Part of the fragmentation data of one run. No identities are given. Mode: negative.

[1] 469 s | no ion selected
412.4,42%
432.6,100%
489.3,75%
543.4,83%
724.6,50%

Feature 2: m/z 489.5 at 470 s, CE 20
193.1,5%
283.1,54%
301.1,10%
303.1,5%
305.0,8%
307.1,8%
313.0,5%
315.0,4%
317.0,5%
321.0,5%
323.0,8%
325.0,12%
325.9,4%
341.1,5%
343.0,9%
345.0,8%
353.1,8%
361.0,6%
365.0,7%
366.0,6%
368.9,9%
384.9,5%
388.9,6%
389.9,9%
399.8,6%
408.9,7%
420.9,5%
428.9,10%
430.0,8%
441.9,7%
449.9,7%
455.2,8%
469.0,14%
470.0,21%
471.7,6%
489.2,100%

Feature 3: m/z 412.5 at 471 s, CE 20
155.0,14%
175.1,9%
195.1,9%
221.0,8%
225.1,15%
229.0,6%
239.1,27%
243.0,9%
245.0,9%
249.1,21%
269.0,26%
289.0,13%
302.9,12%
304.0,6%
307.0,36%
309.0,21%
313.0,16%
317.0,33%
323.0,9%
324.1,21%
325.0,6%
325.1,49%
329.0,21%
333.0,41%
344.9,8%
352.0,15%
353.0,75%
356.9,9%
366.3,26%
367.3,10%
369.2,10%
372.1,15%
373.0,100%
392.9,85%
412.1,65%
412.3,9%

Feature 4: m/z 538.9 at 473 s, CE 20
255.3,36%
256.2,23%
281.2,73%
282.3,88%
283.2,10%
285.0,11%
309.0,8%
311.0,7%
315.0,13%
319.0,9%
327.0,9%
329.0,22%
331.0,15%
335.0,20%
337.1,9%
347.0,13%
350.9,16%
355.0,20%
359.0,13%
375.0,23%
379.0,9%
390.9,14%
393.0,10%
394.9,23%
399.0,11%
414.9,19%
419.0,22%
430.9,8%
438.9,14%
451.0,10%
455.0,12%
458.9,27%
478.9,26%
498.9,31%
518.9,23%
538.9,100%

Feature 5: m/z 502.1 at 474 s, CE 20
203.0,3%
287.1,4%
298.1,4%
308.0,3%
310.0,2%
314.0,2%
318.0,7%
320.0,2%
328.0,2%
329.0,3%
330.1,2%
334.0,3%
338.0,6%
339.9,1%
341.2,2%
354.0,3%
358.0,7%
362.0,2%
375.0,2%
377.9,2%
381.9,2%
394.0,2%
397.9,2%
402.0,5%
404.0,2%
414.0,2%
416.0,2%
418.1,5%
422.0,7%
434.0,2%
442.0,9%
462.0,3%
482.0,7%
483.9,2%
486.1,2%
502.2,100%

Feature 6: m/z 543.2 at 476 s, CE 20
299.1,25%
301.0,17%
307.0,16%
311.0,24%
315.0,21%
319.0,27%
333.1,14%
335.0,16%
337.0,25%
339.0,35%
351.0,16%
353.0,16%
355.0,22%
357.0,37%
359.0,69%
361.0,23%
374.9,24%
376.9,14%
379.0,45%
383.0,19%
395.0,22%
397.0,15%
399.0,37%
403.0,18%
417.0,24%
418.9,30%
422.9,29%
439.0,21%
442.9,34%
459.0,15%
462.9,31%
482.9,40%
502.9,29%
523.0,71%
542.9,100%
543.2,28%

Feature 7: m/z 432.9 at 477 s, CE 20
113.0,3%
155.1,3%
172.1,43%
197.1,3%
214.1,55%
245.0,4%
249.0,6%
261.0,4%
269.0,11%
283.0,4%
289.0,9%
302.9,3%
305.0,6%
307.0,6%
309.0,20%
310.9,9%
313.0,10%
313.2,4%
317.1,5%
325.0,14%
326.9,13%
329.0,19%
331.0,5%
333.0,13%
343.0,4%
345.0,8%
349.0,5%
353.0,24%
369.0,10%
373.0,32%
384.9,4%
387.2,4%
392.9,32%
413.0,34%
415.0,4%
432.9,100%

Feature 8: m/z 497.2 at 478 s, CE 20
200.9,7%
214.1,27%
215.3,10%
216.0,6%
289.1,4%
293.0,6%
303.0,9%
305.0,7%
313.0,30%
327.0,5%
329.0,10%
333.0,39%
343.0,27%
347.0,9%
348.9,6%
351.0,13%
352.9,35%
359.0,6%
367.0,10%
369.0,26%
372.0,8%
373.0,31%
377.0,18%
390.9,5%
393.1,11%
396.9,11%
397.2,5%
408.9,9%
417.0,42%
436.9,47%
438.9,9%
451.3,6%
456.9,16%
476.9,7%
477.1,9%
496.9,100%

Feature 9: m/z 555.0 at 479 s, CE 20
305.0,19%
307.0,21%
315.0,33%
319.1,15%
323.0,23%
329.0,18%
331.0,30%
343.0,20%
347.0,21%
351.0,35%
359.1,51%
363.0,14%
371.0,33%
374.9,18%
383.0,15%
386.9,18%
389.0,22%
391.0,48%
407.0,29%
408.9,20%
410.9,57%
423.0,18%
427.0,14%
428.9,20%
430.9,25%
434.9,23%
449.0,21%
450.9,18%
454.9,16%
474.9,36%
494.9,32%
501.2,65%
515.0,29%
534.9,47%
537.0,14%
554.9,100%

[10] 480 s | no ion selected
432.6,5%
472.8,4%
541.5,9%
549.5,3%
559.5,3%
724.0,100%
737.2,15%

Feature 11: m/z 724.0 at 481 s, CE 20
283.2,100%
284.3,7%
457.3,12%
560.0,4%

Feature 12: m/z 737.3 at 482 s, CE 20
283.3,47%
321.1,24%
365.0,15%
379.0,13%
389.1,13%
397.0,24%
399.0,34%
422.9,16%
428.9,18%
433.1,29%
437.0,29%
453.0,39%
473.0,27%
474.9,15%
493.0,19%
504.9,19%
511.9,16%
524.9,29%
536.8,39%
547.0,16%
548.9,68%
552.8,18%
554.9,24%
557.0,26%
570.9,13%
589.0,31%
592.9,19%
593.0,35%
596.9,42%
616.8,39%
627.0,19%
647.8,16%
657.0,37%
668.9,19%
677.0,47%
736.9,100%

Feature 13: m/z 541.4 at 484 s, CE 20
211.0,81%
257.0,39%
283.3,100%
307.0,27%
309.0,31%
311.0,24%
313.0,33%
317.0,30%
329.0,36%
331.1,29%
335.0,21%
337.0,70%
345.0,24%
349.0,24%
351.1,20%
357.0,58%
357.4,27%
373.1,21%
374.9,21%
376.9,42%
380.9,26%
396.9,38%
412.9,28%
416.9,24%
421.0,23%
435.1,24%
436.9,28%
440.9,44%
452.9,29%
460.9,25%
473.2,27%
480.9,25%
500.9,52%
520.9,34%
523.1,49%
541.3,77%

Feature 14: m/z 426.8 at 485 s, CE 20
181.1,2%
231.1,3%
235.1,9%
239.0,4%
243.0,3%
251.0,2%
257.0,5%
259.0,2%
263.1,4%
283.1,12%
299.0,5%
301.0,14%
303.0,17%
307.0,4%
315.0,3%
319.0,11%
321.0,4%
323.0,11%
327.0,6%
339.0,5%
341.0,4%
342.9,20%
347.0,17%
347.6,4%
354.9,6%
358.9,7%
362.9,3%
367.0,23%
369.0,4%
379.0,3%
381.3,3%
382.9,2%
387.0,16%
406.9,50%
409.0,5%
426.9,100%

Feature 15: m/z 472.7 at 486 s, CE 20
113.0,10%
301.1,20%
305.0,21%
307.0,21%
309.0,46%
311.0,9%
313.1,10%
317.0,41%
321.1,11%
323.0,12%
325.0,11%
326.9,16%
329.0,100%
343.0,13%
345.0,14%
347.0,25%
349.0,62%
353.0,23%
358.9,11%
364.9,9%
366.9,14%
369.0,62%
373.0,21%
376.9,17%
389.0,23%
392.9,46%
404.9,21%
409.0,13%
412.9,38%
432.9,43%
452.9,70%
454.9,34%

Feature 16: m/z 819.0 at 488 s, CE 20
311.3,29%
335.0,43%
366.9,39%
377.0,25%
403.0,30%
411.0,28%
437.0,30%
468.9,25%
478.9,32%
482.9,25%
489.0,42%
491.0,28%
497.0,39%
506.9,52%
511.0,39%
521.0,30%
522.9,35%
526.9,25%
530.9,25%
534.9,41%
553.0,42%
554.9,26%
575.0,45%
592.9,49%
611.0,32%
614.9,42%
633.0,28%
634.9,62%
639.0,26%
654.9,71%
674.9,64%
716.9,38%
718.9,32%
798.9,29%
818.9,100%
819.3,32%

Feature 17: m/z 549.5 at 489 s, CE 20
133.0,17%
177.0,17%
177.2,11%
211.0,13%
283.2,76%
299.9,10%
303.2,12%
317.0,18%
318.0,11%
321.0,9%
333.2,10%
341.1,29%
343.3,9%
345.0,19%
346.0,13%
357.0,18%
364.9,11%
366.1,10%
385.1,18%
386.0,9%
392.0,15%
405.9,12%
408.9,9%
416.9,10%
419.0,13%
443.1,16%
450.0,13%
481.3,15%
489.9,12%
503.2,100%
504.2,15%
506.0,12%
509.9,10%
530.0,12%
531.4,11%
549.4,90%

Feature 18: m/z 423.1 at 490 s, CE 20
251.1,4%
259.0,4%
261.1,4%
265.2,4%
279.0,7%
297.1,5%
299.0,21%
303.0,3%
309.2,20%
309.7,3%
313.2,100%
315.0,10%
317.0,7%
319.0,13%
323.0,7%
335.0,3%
343.1,13%
354.9,3%
363.0,13%
382.9,13%
403.0,14%
405.2,4%
422.9,35%
423.3,47%

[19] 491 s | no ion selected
419.2,3%
723.8,100%

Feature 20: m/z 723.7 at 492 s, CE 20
283.3,100%
284.3,6%
723.5,75%

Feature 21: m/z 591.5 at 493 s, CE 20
315.0,55%
317.0,25%
321.1,20%
339.1,20%
353.9,100%
355.1,55%
363.9,80%
365.9,10%
377.9,15%
387.9,20%
399.9,30%
400.9,20%
404.0,15%
408.0,90%
427.9,25%
432.0,40%
532.0,60%
573.2,60%
591.4,15%

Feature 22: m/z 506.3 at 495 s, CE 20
115.0,3%
284.3,100%
338.3,6%
460.3,4%

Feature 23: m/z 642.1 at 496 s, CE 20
159.0,17%
299.1,27%
300.0,20%
305.0,87%
316.9,18%
325.0,19%
332.0,20%
345.0,67%
354.0,17%
365.0,42%
369.0,17%
372.0,42%
391.9,37%
393.1,26%
393.9,22%
416.0,18%
418.0,33%
434.0,23%
435.9,21%
437.9,52%
442.0,36%
461.9,19%
465.9,28%
474.0,21%
477.9,63%
485.9,19%
502.0,21%
538.0,35%
541.9,20%
558.0,29%
561.9,20%
582.0,33%
601.8,29%
606.2,17%
621.9,48%
642.0,100%

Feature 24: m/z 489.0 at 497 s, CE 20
113.3,6%
211.1,6%
283.1,11%
301.0,6%
305.1,14%
317.0,14%
319.1,6%
321.0,6%
322.9,4%
325.0,14%
329.0,5%
331.0,7%
337.0,3%
341.0,9%
343.1,16%
345.0,24%
347.0,5%
348.9,10%
357.0,4%
361.0,6%
363.0,7%
365.0,11%
366.9,5%
369.0,13%
370.9,4%
380.9,5%
383.0,5%
385.0,6%
389.0,15%
400.9,6%
409.0,32%
423.0,5%
428.9,49%
448.9,24%
468.9,39%
488.9,100%

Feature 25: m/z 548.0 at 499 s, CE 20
231.0,7%
251.2,9%
298.0,7%
301.0,12%
304.0,8%
312.0,6%
324.0,11%
336.1,13%
340.0,9%
344.0,7%
352.0,9%
358.0,30%
359.9,10%
360.2,11%
364.0,18%
366.8,11%
368.0,16%
372.0,19%
384.0,23%
399.9,21%
402.0,6%
416.0,6%
420.0,22%
422.0,6%
423.0,9%
423.9,28%
425.9,14%
427.9,7%
428.3,6%
444.0,11%
448.0,7%
467.9,26%
487.9,50%
507.9,18%
527.9,61%
547.9,100%

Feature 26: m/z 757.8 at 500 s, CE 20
302.1,18%
306.1,20%
324.0,34%
338.1,15%
339.0,49%
382.0,15%
400.1,22%
401.9,19%
408.9,15%
414.0,19%
415.9,18%
442.0,16%
454.0,19%
472.0,61%
494.0,19%
496.0,26%
502.9,18%
508.0,15%
513.9,26%
517.9,30%
534.0,44%
537.9,15%
553.9,61%
557.0,15%
572.0,27%
573.9,19%
591.9,32%
594.0,30%
614.0,36%
637.9,18%
638.3,34%
650.0,18%
654.0,27%
717.8,22%
737.9,43%
757.9,100%

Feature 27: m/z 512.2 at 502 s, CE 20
172.1,11%
255.0,23%
297.2,6%
299.0,9%
302.0,9%
308.0,22%
320.0,7%
326.0,8%
328.0,21%
332.0,8%
338.0,7%
339.2,55%
340.0,14%
346.0,11%
348.0,10%
352.0,14%
360.1,9%
368.0,22%
383.9,10%
386.0,11%
387.9,20%
392.0,12%
395.0,11%
404.0,11%
406.0,11%
407.9,11%
411.9,25%
428.0,12%
432.0,22%
434.1,11%
451.9,35%
466.4,7%
471.9,30%
491.9,36%
511.9,100%
512.3,25%

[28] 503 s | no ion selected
428.2,62%
433.4,25%
489.5,100%

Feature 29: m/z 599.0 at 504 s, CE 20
329.0,12%
337.0,10%
338.9,10%
344.9,12%
355.0,14%
357.0,14%
359.1,11%
367.0,10%
368.2,44%
369.2,100%
374.9,12%
379.0,10%
386.1,8%
387.0,26%
388.9,10%
391.0,12%
395.0,17%
404.9,10%
410.9,13%
412.9,20%
414.9,16%
418.9,8%
431.0,16%
443.0,19%
447.0,14%
452.9,8%
455.0,29%
469.0,8%
474.9,13%
498.9,28%
518.9,8%
539.0,12%
558.9,22%
579.0,8%
598.9,54%
599.2,9%

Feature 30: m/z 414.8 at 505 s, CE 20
113.0,3%
171.0,2%
201.0,3%
222.9,3%
241.0,5%
249.0,3%
251.0,5%
267.0,2%
271.0,10%
271.2,5%
273.0,3%
289.0,3%
291.0,3%
293.1,3%
299.0,4%
303.3,3%
307.0,8%
307.2,3%
310.9,12%
313.0,5%
314.9,13%
317.0,7%
319.0,6%
329.0,10%
331.0,17%
335.0,18%
346.9,5%
351.0,6%
355.0,35%
374.9,22%
377.0,3%
395.0,25%
395.2,3%
396.8,3%
396.9,6%
414.9,100%

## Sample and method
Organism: Mus musculus
Mass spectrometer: ABI Sciex 5500 QTrap
Material: embryonic eye lens
Genotype: Gpx4 knockout
Method: precursor scan 283, negative mode, C18
Time: embryonic day 18.5
Sample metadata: chromatography: Reversed phase; Thermo Accucore C18 (100 x 4.6mm, 2um); sample source: Eye lens tissue
Dataset: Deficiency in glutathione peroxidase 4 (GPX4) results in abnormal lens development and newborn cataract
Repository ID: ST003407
